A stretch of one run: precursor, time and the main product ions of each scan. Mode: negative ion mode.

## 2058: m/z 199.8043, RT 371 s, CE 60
#ProductMz, height
61.9870, 11
162.8380, 100
163.8377, 5
164.8352, 94

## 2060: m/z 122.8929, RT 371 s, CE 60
#ProductMz, height
61.9870, 100
77.0557, 79
82.6219, 84
96.3065, 78

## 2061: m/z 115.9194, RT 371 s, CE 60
#ProductMz, height
99.9244, 100
115.9193, 6

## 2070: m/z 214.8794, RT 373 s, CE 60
#ProductMz, height
61.9870, 58
122.8929, 100
144.0078, 19

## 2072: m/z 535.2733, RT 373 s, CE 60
#ProductMz, height
79.9559, 100
83.0486, 13
85.8631, 5
95.9509, 38
96.9586, 29
163.0060, 8
299.9141, 5
350.2530, 6
479.9482, 7

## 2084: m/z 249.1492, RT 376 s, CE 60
#ProductMz, height
61.9870, 63
79.7180, 74
92.3436, 100
99.9243, 70
100.6867, 78
180.7377, 75
183.4064, 89
199.6806, 74

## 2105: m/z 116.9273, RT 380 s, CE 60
#ProductMz, height
99.9244, 100
100.9244, 11
116.9272, 12

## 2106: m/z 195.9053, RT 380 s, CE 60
#ProductMz, height
61.9869, 22
103.9188, 100
160.8411, 100

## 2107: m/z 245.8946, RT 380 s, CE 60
#ProductMz, height
61.9869, 100
92.3421, 8
197.8794, 4

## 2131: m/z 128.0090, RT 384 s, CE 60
#ProductMz, height
54.1896, 69
55.8717, 100
75.2867, 82
76.8936, 75
100.2587, 92

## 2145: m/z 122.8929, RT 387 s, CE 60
#ProductMz, height
57.8667, 96
81.7359, 100

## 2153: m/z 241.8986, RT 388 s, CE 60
#ProductMz, height
61.9869, 20
103.9189, 100

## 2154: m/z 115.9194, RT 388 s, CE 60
#ProductMz, height
99.9244, 100
115.9195, 10

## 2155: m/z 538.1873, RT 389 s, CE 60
#ProductMz, height
75.9392, 8
78.9576, 100
96.9587, 7
117.0292, 6
241.1601, 6
520.9496, 7

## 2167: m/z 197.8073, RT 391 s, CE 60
#ProductMz, height
61.9869, 11
160.8410, 38
162.8381, 100

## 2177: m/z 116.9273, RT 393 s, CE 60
#ProductMz, height
99.9244, 100
100.9245, 11
116.9272, 13

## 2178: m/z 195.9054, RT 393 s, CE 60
#ProductMz, height
61.9868, 21
103.9189, 100
160.8411, 84

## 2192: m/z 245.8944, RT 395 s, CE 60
#ProductMz, height
61.9869, 100
92.3432, 18

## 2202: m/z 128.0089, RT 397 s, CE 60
#ProductMz, height
54.1733, 39
70.0521, 40
72.2431, 41
78.3285, 46
79.5404, 43
86.0164, 41
92.3402, 100
92.3453, 51
94.3077, 51

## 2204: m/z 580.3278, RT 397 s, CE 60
#ProductMz, height
61.9869, 9
116.0496, 100
131.0361, 15
144.0443, 58
146.0602, 11

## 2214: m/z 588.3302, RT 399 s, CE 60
#ProductMz, height
54.9573, 86
78.9575, 95
134.9100, 89
162.0716, 86
283.2895, 87
450.1187, 100

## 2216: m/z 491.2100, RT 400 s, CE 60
#ProductMz, height
87.9239, 17
99.9244, 100
103.9186, 30
115.9195, 14
116.9272, 96
143.0946, 7
204.8451, 7

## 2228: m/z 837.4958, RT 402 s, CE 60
#ProductMz, height
103.9189, 100
118.0683, 78
139.0399, 78
350.4239, 82
450.8286, 89
466.5416, 84
701.3321, 90

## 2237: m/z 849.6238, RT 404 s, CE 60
#ProductMz, height
173.8231, 77
246.3063, 66
410.3536, 71
777.4866, 100

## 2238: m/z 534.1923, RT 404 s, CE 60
#ProductMz, height
61.9869, 100
67.0281, 54
80.1064, 45
175.8129, 43
191.0460, 66
419.9431, 62

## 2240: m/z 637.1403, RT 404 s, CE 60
#ProductMz, height
93.0901, 79
154.8538, 72
253.9026, 100
559.4212, 89

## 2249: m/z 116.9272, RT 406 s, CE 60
#ProductMz, height
99.9244, 100
100.9245, 11
116.9273, 12

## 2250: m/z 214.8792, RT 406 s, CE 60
#ProductMz, height
61.9869, 57
122.8929, 100
144.0078, 12

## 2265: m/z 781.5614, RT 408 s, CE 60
#ProductMz, height
88.8698, 83
169.7888, 86
200.8745, 94
296.0550, 100
363.7453, 85

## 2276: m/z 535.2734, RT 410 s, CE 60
#ProductMz, height
79.9558, 43
91.1066, 10
95.9508, 17
96.9587, 100
106.8578, 9
116.9980, 11
185.8040, 10
187.2392, 10
248.2500, 11
425.9530, 10

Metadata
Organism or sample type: Rattus norvegicus
MS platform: Thermo Q Exactive Orbitrap
Time: 2 weeks
Health: CCl4-induced liver fibrosis
Material: feces
Treatment: normal saline (CCl4 model control)
Sample: sample source: normal saline
Dataset: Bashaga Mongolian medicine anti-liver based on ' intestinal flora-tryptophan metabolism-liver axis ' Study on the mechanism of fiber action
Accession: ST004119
